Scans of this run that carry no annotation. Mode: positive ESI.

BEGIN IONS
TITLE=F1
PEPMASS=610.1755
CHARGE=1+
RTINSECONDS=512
594.3210 26
593.3830 65
578.2292 29
576.3851 18
555.1213 999
553.2944 31
551.2368 15
525.8984 16
423.0583 18
372.2118 27
371.3018 13
356.0686 401
355.0796 251
281.1468 25
END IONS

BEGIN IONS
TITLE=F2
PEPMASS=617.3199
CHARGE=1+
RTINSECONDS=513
600.4824 999
599.4545 162
595.5033 55
582.4719 50
581.2719 107
573.4424 142
559.3621 57
554.1874 97
542.4999 95
519.4913 56
517.2934 53
466.5413 74
292.2674 66
250.7300 55
END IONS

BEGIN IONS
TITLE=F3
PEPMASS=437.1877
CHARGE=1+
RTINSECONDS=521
420.1517 235
419.1574 598
409.0648 62
395.1518 101
379.3573 77
377.1843 87
352.0467 113
335.7845 76
327.0380 67
324.8849 999
322.9511 696
307.0815 164
303.2141 161
201.1210 163
END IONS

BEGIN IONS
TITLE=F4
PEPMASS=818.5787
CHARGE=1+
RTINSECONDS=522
800.3921 55
783.3143 637
782.2885 54
774.2174 56
755.5920 36
731.5527 112
729.4697 114
720.7451 35
671.4044 39
653.2791 87
633.6741 999
632.6716 60
553.2196 52
421.1495 36
END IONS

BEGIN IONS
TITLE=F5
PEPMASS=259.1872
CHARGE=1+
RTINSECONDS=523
244.2188 444
241.1525 731
216.9662 488
203.0580 999
195.1141 565
195.0508 441
184.1665 726
139.0258 498
132.9642 443
118.0214 388
105.0323 693
103.0425 410
102.8888 376
96.0306 374
END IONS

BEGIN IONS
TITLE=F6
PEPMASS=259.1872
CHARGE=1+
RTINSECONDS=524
242.1600 137
241.1583 764
229.2585 95
217.9868 24
217.1077 104
215.1447 32
213.1826 108
203.2469 37
185.1309 33
146.9948 999
137.0641 42
135.1470 33
128.9888 252
119.0920 43
END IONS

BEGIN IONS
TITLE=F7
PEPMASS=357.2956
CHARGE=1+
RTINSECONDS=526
326.8487 257
317.8568 49
316.8535 999
315.1433 118
298.8446 43
297.1338 89
276.8124 50
267.9640 339
237.9174 68
227.9216 248
203.0195 76
185.0093 106
115.0374 194
105.0322 115
END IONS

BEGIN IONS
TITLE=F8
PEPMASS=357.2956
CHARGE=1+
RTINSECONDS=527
348.7730 42
341.0377 342
340.1768 119
339.1708 391
321.2049 52
316.1654 82
315.1999 42
297.1855 240
257.0888 41
245.1434 999
227.2175 112
132.9950 235
114.9722 358
113.1101 117
END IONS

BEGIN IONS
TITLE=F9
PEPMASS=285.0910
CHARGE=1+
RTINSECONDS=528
269.0045 283
268.0943 234
267.1832 958
257.2655 104
253.0799 127
243.1212 204
239.0856 999
229.1460 234
227.2589 63
225.2254 324
211.2419 148
197.1207 138
169.1540 85
149.1250 90
END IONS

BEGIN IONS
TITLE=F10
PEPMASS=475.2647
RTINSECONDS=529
468.3858 71
458.2179 162
457.2533 999
445.5103 179
443.3020 150
439.4664 98
417.3217 323
416.2119 82
415.1226 257
412.3495 112
390.1440 79
332.2603 131
303.2426 90
197.0685 73
END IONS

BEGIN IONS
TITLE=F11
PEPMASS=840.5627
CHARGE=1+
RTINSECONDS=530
819.5638 28
753.4799 36
706.1263 29
655.5540 159
633.5703 203
358.8575 29
307.2643 27
207.9949 999
198.1342 25
171.1621 30
130.8258 30
120.9648 112
94.9048 26
END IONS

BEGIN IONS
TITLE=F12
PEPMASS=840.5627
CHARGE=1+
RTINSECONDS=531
822.5840 60
780.2953 37
757.2501 32
755.0298 39
753.6254 202
752.4781 38
742.7400 101
740.1576 33
725.8408 62
713.5685 31
655.6433 999
633.7554 146
556.3264 60
207.9183 61
END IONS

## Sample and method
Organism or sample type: Homo sapiens
MS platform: LTQ Orbitrap Velos
Preparation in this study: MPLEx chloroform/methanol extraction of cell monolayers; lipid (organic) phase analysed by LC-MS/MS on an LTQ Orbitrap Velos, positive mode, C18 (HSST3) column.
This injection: time: 12 h; extract: MPLEx chloroform/methanol, organic phase (lipids); method: lipidomics LC-MS/MS, positive mode, C18 column, LTQ Orbitrap Velos; material: cultured lung cells, lipid extract; treatment: pandemic H1N1 influenza virus (Cal04); strain: Calu-3
Project: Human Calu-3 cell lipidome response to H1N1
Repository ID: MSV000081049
